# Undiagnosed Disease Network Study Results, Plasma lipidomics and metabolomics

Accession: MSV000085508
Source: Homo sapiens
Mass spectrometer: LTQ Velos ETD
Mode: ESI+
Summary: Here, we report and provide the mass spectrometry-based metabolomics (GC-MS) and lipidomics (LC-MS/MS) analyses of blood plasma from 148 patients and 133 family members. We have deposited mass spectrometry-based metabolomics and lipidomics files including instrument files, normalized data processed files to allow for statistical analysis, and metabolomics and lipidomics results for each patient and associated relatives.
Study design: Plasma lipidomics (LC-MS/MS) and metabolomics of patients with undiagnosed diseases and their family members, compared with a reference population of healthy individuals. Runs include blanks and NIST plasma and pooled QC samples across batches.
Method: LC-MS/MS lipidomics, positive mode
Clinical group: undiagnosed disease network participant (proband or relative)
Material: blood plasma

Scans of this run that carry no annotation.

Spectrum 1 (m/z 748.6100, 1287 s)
m/z                   Relative intensity
===========================================
184.0165              1000
185.0408              215
186.0164              100

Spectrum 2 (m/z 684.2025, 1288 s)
m/z                   Relative intensity
===========================================
341.0179              1000
359.0289              718
355.0703              663
221.0845              463
429.0889              425
149.0449              281
225.0431              279
281.0514              192
285.0100              169
400.9849              155
239.0952              130
299.0620              125
266.9992              90
207.0325              88
147.0657              87
475.0036              75
223.0639              61
418.9959              44
415.0378              36
295.1032              36
167.0554              30
489.0555              26

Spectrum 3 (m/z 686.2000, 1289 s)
m/z                   Relative intensity
===========================================
343.0156              1000
341.0177              913
361.0262              738
359.0287              698
221.0845              677
149.0449              617
357.0677              594
355.0702              559
342.0182              526
225.0433              452
431.0871              402
360.0292              376
356.0707              316
285.0098              252
223.0804              251
402.9826              236
281.0511              219
222.0851              204
239.0952              191
429.0887              175
147.0657              169
299.0618              156

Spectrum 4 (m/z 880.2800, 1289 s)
m/z                   Relative intensity
===========================================
237.0795              1000
238.0801              267
239.0760              222
311.0983              52
223.0638              47
163.0606              44
207.0691              28
312.0995              22

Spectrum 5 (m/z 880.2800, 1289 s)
m/z                   Relative intensity
===========================================
831.0964              1000
237.0223              150
830.1456              136
238.0002              50
609.1027              46
238.9980              44
311.1062              25

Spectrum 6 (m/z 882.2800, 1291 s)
m/z                   Relative intensity
===========================================
237.0796              1000
239.0761              579
238.0800              435
240.0772              116
163.0604              55
223.0640              53
311.0981              45
313.0962              42
241.0727              33
207.0690              31
312.0987              27

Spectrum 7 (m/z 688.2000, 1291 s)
m/z                   Relative intensity
===========================================
343.0153              1000
361.0259              656
357.0676              596
149.0448              452
221.0843              429
344.0153              393
345.0146              343
342.0179              342
223.0805              338
341.0175              321
363.0240              321
362.0264              295
359.0608              290
360.0288              250
225.0431              246
433.0860              234
222.0849              227
227.0397              225
431.0876              224
358.0681              219
356.0700              201
355.0700              194

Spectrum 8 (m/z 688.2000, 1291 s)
m/z                   Relative intensity
===========================================
431.0603              1000
433.0635              935
432.0659              648
430.1003              270
357.0506              215
429.0637              170
343.0283              160
359.0839              132
358.1278              128
356.0613              87
344.0082              75
345.0966              72
355.0895              69
342.0946              66
341.0113              56
447.0268              38
361.0482              27
223.1078              25
448.0723              25
362.0119              23
670.8591              22
449.1815              21

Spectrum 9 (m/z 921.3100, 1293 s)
m/z                   Relative intensity
===========================================
835.5355              1000
836.5871              413
903.6296              109
309.1257              70
861.5831              60
862.7775              58
834.5374              50
812.0145              46
616.4220              41
493.2762              40
641.2902              39
768.2963              37
745.8427              35
871.3505              30
640.3291              30
595.4298              29
904.6180              29
475.2415              28
349.2579              27
677.8023              26
675.5912              24
860.5683              23

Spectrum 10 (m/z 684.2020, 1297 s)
m/z                   Relative intensity
===========================================
341.0177              1000
359.0287              732
355.0701              648
221.0844              458
429.0885              406
149.0449              279
225.0430              247
281.0511              174
400.9841              172
285.0097              170
239.0949              132
299.0616              111
207.0323              98
147.0656              95
266.9987              93
475.0035              74
223.0639              66
418.9955              38
415.0370              38
167.0555              35
295.1040              29
324.9857              28

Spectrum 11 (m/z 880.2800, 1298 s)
m/z                   Relative intensity
===========================================
237.0794              1000
238.0797              251
239.0758              237
311.0983              52
223.0641              47
163.0606              36
313.0943              25
312.1004              22

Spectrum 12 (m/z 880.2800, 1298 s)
m/z                   Relative intensity
===========================================
831.1265              1000
830.3511              196
236.9738              148
238.1048              52
609.0001              48
239.0054              36
829.2819              35
795.4810              28
607.4286              25

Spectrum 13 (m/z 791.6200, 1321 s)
m/z                   Relative intensity
===========================================
184.0734              1000
185.0770              310
186.0778              213
124.9999              36
187.0814              24

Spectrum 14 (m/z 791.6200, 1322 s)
m/z                   Relative intensity
===========================================
184.0405              1000
185.0404              313
186.0675              175
761.9886              30
187.0655              24

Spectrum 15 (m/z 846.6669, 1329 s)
m/z                   Relative intensity
===========================================
788.5667              1000
787.6332              254
661.6573              159
786.9207              85
816.9014              81
663.6475              32
184.0436              30
705.6658              29
834.6752              27
837.2958              25
692.3345              21

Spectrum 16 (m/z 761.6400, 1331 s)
m/z                   Relative intensity
===========================================
183.9898              1000
185.0011              319
743.5634              151
185.9842              116
742.5993              38
637.6363              27

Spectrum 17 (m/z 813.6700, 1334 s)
m/z                   Relative intensity
===========================================
184.0395              1000
185.0149              246
795.7001              221
186.0387              88
794.6725              56
753.6390              23

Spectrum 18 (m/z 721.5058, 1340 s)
m/z                   Relative intensity
===========================================
412.3028              1000
184.0731              888
403.2983              599
425.3123              521
319.1948              373
528.3135              204
403.7953              204
412.8013              169
401.1520              162
496.1710              140
100.1153              138
314.8357              136
411.2158              135
629.6255              123
278.1115              122
250.1481              119
322.2053              116
95.9034               110

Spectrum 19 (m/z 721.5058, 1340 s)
m/z                   Relative intensity
===========================================
412.4512              1000
425.4825              812
580.4853              808
703.5621              565
661.5284              511
339.2803              432
403.4940              412
319.2065              383
658.4327              371
704.4869              332
657.3787              296
692.4688              291
597.4360              221
675.4644              196
702.6738              183
184.1123              165
663.4763              163
691.7470              149
602.4318              144
665.3304              142
337.2964              141
591.3839              139

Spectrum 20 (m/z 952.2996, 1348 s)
m/z                   Relative intensity
===========================================
903.2038              1000
237.0655              198
902.3037              151
681.1619              83
607.1522              41
311.0817              30

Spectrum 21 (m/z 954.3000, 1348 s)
m/z                   Relative intensity
===========================================
237.0796              1000
238.0802              255
239.0760              188
223.0638              47
311.0984              45
163.0606              44
207.0686              30

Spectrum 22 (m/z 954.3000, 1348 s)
m/z                   Relative intensity
===========================================
905.2032              1000
904.2877              173
237.0691              131
683.1614              53
238.1289              36
239.1988              27
682.1934              22
609.2427              20

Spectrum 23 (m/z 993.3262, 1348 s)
m/z                   Relative intensity
===========================================
975.6696              1000
974.8121              797
977.0251              773
933.5308              701
723.3079              559
956.8179              438
908.4088              408
836.5473              366
934.4675              346
691.3749              335
385.2955              295
954.7150              293
932.4827              282
957.7236              277
811.3829              260
812.1855              229
819.5948              222
930.3741              212
947.7382              198
775.5110              195
547.7441              183
625.5501              180

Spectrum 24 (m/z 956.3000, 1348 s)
m/z                   Relative intensity
===========================================
237.0795              1000
239.0761              489
238.0801              408
240.0772              88
223.0639              57
163.0606              47
313.0962              42
311.0983              40
312.0987              30
207.0684              29
241.0732              25
225.0577              22

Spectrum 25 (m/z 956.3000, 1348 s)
m/z                   Relative intensity
===========================================
907.2281              1000
906.5012              319
237.0508              106
239.0460              69
238.0272              54
685.2249              51
905.0906              35
683.1700              31
684.1888              30
609.1619              20

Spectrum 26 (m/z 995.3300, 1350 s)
m/z                   Relative intensity
===========================================
977.8090              1000
911.8913              635
810.6529              506
836.6641              462
811.5272              375
936.6444              342
976.8779              333
593.4375              313
673.6465              284
837.6840              254
821.4048              252
703.6078              246
783.6344              242
932.6328              234
605.5609              234
921.8815              223
859.6902              218
713.5447              199
855.6302              196
833.6865              195
780.7347              193
848.6682              185

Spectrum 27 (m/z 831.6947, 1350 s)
m/z                   Relative intensity
===========================================
183.9965              1000
813.7486              68

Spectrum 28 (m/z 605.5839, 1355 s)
m/z                   Relative intensity
===========================================
588.4543              1000
570.5366              962
299.2337              872
346.3264              788
569.7180              82
345.3502              47
300.3406              45

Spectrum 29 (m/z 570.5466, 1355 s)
m/z                   Relative intensity
===========================================
272.2712              1000
225.1534              520
299.2087              455
254.2423              271
328.2982              193
135.0238              115
271.2732              102
496.4894              89
149.0489              81
137.0666              59
123.0513              46
207.1610              45
158.1341              43
172.2193              42
125.0415              39
121.0119              38
151.1297              36
327.1844              34
253.2455              28
226.1705              28
553.5662              27
163.1898              25

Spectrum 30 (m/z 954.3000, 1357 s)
m/z                   Relative intensity
===========================================
237.0795              1000
238.0800              232
239.0760              181
311.0984              51
223.0642              50
163.0607              44
207.0692              26
